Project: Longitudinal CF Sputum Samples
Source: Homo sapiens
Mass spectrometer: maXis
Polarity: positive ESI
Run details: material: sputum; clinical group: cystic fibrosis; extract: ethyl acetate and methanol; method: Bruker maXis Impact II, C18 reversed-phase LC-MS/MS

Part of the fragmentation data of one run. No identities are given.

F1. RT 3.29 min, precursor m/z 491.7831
strong (>30%): 86.0927 244.1660 325.1869 187.1432 203.1017 231.0965 211.1440 70.0607
medium (5-30%): 197.1286 358.2054 291.1460 187.1069 183.1483 142.1204 129.0977 169.0942 215.1371 102.0509 226.1553 84.0761 302.1330 213.0878

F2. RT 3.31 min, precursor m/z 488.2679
strong (>30%): 86.0915 244.1669 197.1281 325.1877 183.1482
medium (5-30%): 211.1432 215.1387 358.2064 231.0998 70.0617 129.1013 243.1325 187.1435 84.0397 142.1196 102.0504 203.1030 120.0781 291.1493 132.1004 167.0786 147.1111

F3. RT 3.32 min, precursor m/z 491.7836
strong (>30%): 86.0927 244.1650 325.1873 70.0607 231.0982 211.1433 183.1465 187.1424 358.2081
medium (5-30%): 187.1075 197.1278 203.1031 142.1205 147.1095 116.0680 215.1404 102.0529 110.0676 313.1855 341.1783 169.0956 173.0907

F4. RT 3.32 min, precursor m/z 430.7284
strong (>30%): 201.1219 86.0922
medium (5-30%): 312.1303 400.1956 383.1682 141.0979 156.0995 197.1021 120.0777 202.1232 129.0972 70.0594 183.1125 155.0795 229.1171 110.0663 116.0684 84.0367 112.0832 285.1674 329.1620 328.2040

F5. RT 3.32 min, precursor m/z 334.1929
strong (>30%): 239.1137 136.0727 251.1014 70.0598 147.1112 322.1499 278.1537 169.1309
medium (5-30%): 146.0585 130.0827 84.0758 129.0983 217.1354 86.0917 110.0678 104.0494 221.1006 296.1345 195.0863 119.0455 229.1521 167.0918

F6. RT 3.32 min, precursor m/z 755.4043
strong (>30%): 230.1129 413.2127 343.1973
medium (5-30%): 385.2210 526.2982 314.1477 325.1520 398.2454 200.1011 498.3061 70.0601 214.1193 327.2016 755.4072 297.1557 257.1221 186.1217 396.1884 280.1310 451.2663 285.1602 231.1153

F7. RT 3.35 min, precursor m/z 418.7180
strong (>30%): 187.1432 86.0925
medium (5-30%): 120.0770 172.0717 142.1197 129.0981 305.1658 188.1470 84.0392 143.1164 110.0659 84.0749 102.0539 112.0849 159.0752 127.0464 322.1855 113.0693 101.0659 175.1174 136.0748 147.1142

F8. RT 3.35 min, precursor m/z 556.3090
strong (>30%): 230.1131 214.1161
medium (5-30%): 86.0918 70.0605 279.1352 213.0850 231.1137 215.1366 186.1212 155.0791 129.0989 212.1007 72.0758 133.0563 136.0740 203.1226 343.1963 193.0955 84.0411 110.0678 336.1546 283.1793

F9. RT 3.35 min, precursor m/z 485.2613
strong (>30%): 456.2949 129.1004 86.0929 175.1167 230.1491 197.1266
medium (5-30%): 169.0959 457.2990 84.0759 359.2417 254.1517 243.1358 110.0677 84.0399 439.2701 141.1004 169.0610 70.0600 129.0646 132.0961 288.1995 201.1213

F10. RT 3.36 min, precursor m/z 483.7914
strong (>30%): 456.2947 129.0994 86.0917 175.1181
medium (5-30%): 169.0954 84.0751 141.1005 271.1764 110.0674 457.2946 70.0598 439.2695 230.1497 483.7915 254.1487 185.1269 136.0726 120.0780 157.1345 342.2165 116.0667 74.0555

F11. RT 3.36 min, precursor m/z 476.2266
strong (>30%): 201.1229 86.0910
medium (5-30%): 245.0783 217.0815 129.0976 120.0779 294.1828 102.0514 187.0683 199.0708 84.0764 159.0732 156.0998 202.1257 147.1093 227.0661 183.1118 84.0400 141.0990 316.1133 70.0584 181.0592

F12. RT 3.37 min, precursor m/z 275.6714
strong (>30%): 110.0681 235.1176 86.0910 166.0586 207.1235
medium (5-30%): 209.1024 162.1003 181.1057 138.0640 227.1136 136.0843 132.0970 111.0708 236.1223 120.0772 70.0598 84.0762
weak (<5%): 210.1096 190.0966 84.0445 129.1024 217.1005

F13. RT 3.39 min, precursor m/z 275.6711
strong (>30%): 110.0676 235.1183 86.0920
medium (5-30%): 166.0588 207.1233 181.1067 162.1004 209.1029 70.0591 111.0710 236.1206 138.0643 136.0853
weak (<5%): 120.0788 210.1099 129.0977 95.0559 132.1011 93.0377 182.1125 84.0756 227.1124

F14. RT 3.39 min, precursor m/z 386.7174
strong (>30%): 136.0726 86.0911 173.1267
medium (5-30%): 235.1458 129.0994 310.1726 130.0834 147.1087 70.0602 84.0747 72.0751 128.1039 84.0391 137.0768 120.0777 251.1034 159.1161 155.0789 159.0941
weak (<5%): 156.1008 263.1322 143.1172

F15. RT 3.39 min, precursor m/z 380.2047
strong (>30%): 201.1217 86.0928
medium (5-30%): 129.1009 141.0992 156.1007 244.1641 120.0815 84.0756 110.0671 197.1022 143.1162 84.0399 172.1063 70.0603 147.1116 166.0847 273.1221 347.1656 115.0848 268.1430 113.0677 340.1346

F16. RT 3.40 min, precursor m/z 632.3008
strong (>30%): 203.1020 266.1135 172.0587 301.1035 102.0503 259.0938 335.1707 363.1688 70.0602
medium (5-30%): 86.0923 129.1005 231.0947 241.0819 476.2509 84.0412 243.1113 448.2560 430.1436 197.1264 195.0741 144.0636 129.0612

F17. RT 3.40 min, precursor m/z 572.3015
strong (>30%): 129.0998 203.1007 231.0978 313.1874 185.0916 442.2321 240.1341
medium (5-30%): 216.1355 70.0598 187.1066 84.0758 119.0783 230.1131 86.0918 359.1530 157.0948 140.0691 345.1747 424.2251 490.2863 168.0650 443.2316

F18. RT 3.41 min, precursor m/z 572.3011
strong (>30%): 129.0996 203.1021 70.0604 442.2323 231.0975 216.1331 240.1348
medium (5-30%): 313.1877 84.0763 185.0909 230.1127 86.0921 102.0512 84.0401 213.0865 101.0662 543.2778 168.0639 140.0688 157.0942 258.1448 314.1344

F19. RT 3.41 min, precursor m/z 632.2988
strong (>30%): 203.1010 266.1125 172.0582 301.1016 335.1734 363.1662 259.0929 476.2529
medium (5-30%): 102.0513 70.0598 129.0987 241.0858 84.0396 267.1173 448.2624 215.1361 243.1082 144.0638 302.1028 183.0787 129.0611 204.1060

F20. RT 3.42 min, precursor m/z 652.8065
strong (>30%): 129.0999 544.2042 226.1184
medium (5-30%): 213.0862 86.0922 70.0609 244.1270 147.1103 258.1472 102.0494 130.0839 651.2715 276.1579 536.2291 84.0764 415.1658 344.1234 516.2117 652.8007 209.0921 389.2478 230.1139

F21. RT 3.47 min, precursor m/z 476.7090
strong (>30%): 201.1223 159.0898 86.0923 229.1174 170.0576 183.1108 129.0984
medium (5-30%): 141.0986 215.1385 84.0764 132.0783 102.0516 110.0676 130.0612 118.0814 120.0777 240.1345 132.0985 249.0926 84.0398 156.0987 136.0740

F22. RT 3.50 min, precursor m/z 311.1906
strong (>30%): 110.0676 235.1186 86.0919 166.0590
medium (5-30%): 209.1019 207.1238 181.1065 157.1319 162.1002 236.1210 70.0600 138.0638 136.0833 306.1552 111.0709
weak (<5%): 208.1268 219.0885 227.1120 87.0944 304.1769 164.0810 210.1042

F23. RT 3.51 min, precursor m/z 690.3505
strong (>30%): 435.1935 268.1288 185.1261 157.1309 251.1075
medium (5-30%): 185.0904 150.0556 157.0943 338.1409 436.1958 169.0959 286.1367 70.0594 256.1660 506.2285 189.0877 86.0927 233.0951 167.0810 399.1704 256.1339 437.1895

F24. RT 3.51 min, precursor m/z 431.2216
strong (>30%): 229.1555 173.1268 70.0608 86.0915 201.1208
medium (5-30%): 129.0979 215.1406 110.0680 197.1277 229.1188 230.1554 120.0767 239.1474 136.0755 157.1302 72.0738 84.0744 84.0377 156.0714 113.0676 132.0985 300.1563

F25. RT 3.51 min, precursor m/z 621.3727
strong (>30%): 235.1179 540.0099 437.2542 209.1039 207.1236 306.1543 166.0600 86.0918 340.1960
medium (5-30%): 136.0726 477.9886 233.0960 110.0697 185.0898 419.2389 213.0874 288.0840 120.0759 558.0188 167.0837 187.0713 455.9921

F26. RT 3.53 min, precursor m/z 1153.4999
strong (>30%): 1153.5037 644.2891
medium (5-30%): 860.3585 432.1375 941.3496 739.2911 988.4224 731.3185 294.1469 630.2077 877.3854 989.4147 854.3190 204.0875 1136.4844 618.2398 942.3542 842.3491 648.2081 415.2202 861.3508 970.4067

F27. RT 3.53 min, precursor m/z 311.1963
strong (>30%): 129.0996 136.0727
medium (5-30%): 110.0677 72.0756 235.1191 86.0915 84.0768 120.0782 166.0576 207.1227 292.1675 256.1659 130.1010 157.1319 91.0484 137.0802 111.0698 181.1051 162.0999 209.0983 228.1694
weak (<5%): 211.1147

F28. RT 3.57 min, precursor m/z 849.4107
strong (>30%): 849.4108 348.1675 502.2525 110.0678
medium (5-30%): 320.1719 560.2479 213.0864 503.2554 314.1344 349.1703 484.2414 290.1722 639.3094 371.1570 661.2958 561.2513 831.3975 718.3156 189.1216 662.2999 643.2848 621.2966

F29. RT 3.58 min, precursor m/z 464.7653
strong (>30%): 86.0921 253.1650 143.1168 385.2201 132.0986
medium (5-30%): 84.0397 189.1232 454.2442 368.1922 101.0659 313.2369 270.1912 428.2644 437.2168 113.0689 386.2186 169.0600 292.6799 84.0742 230.0722 120.0779 188.1451

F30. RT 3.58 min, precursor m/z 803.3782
strong (>30%): 415.2545 555.2062 668.2912 311.1367 242.1151 185.0908 424.2233 245.0771 573.2145 371.1199 327.2030 217.0811 280.1666 329.1451 472.2736 224.1015 686.2993 167.0784
medium (5-30%): 157.0955 389.1340 155.0791 559.3061
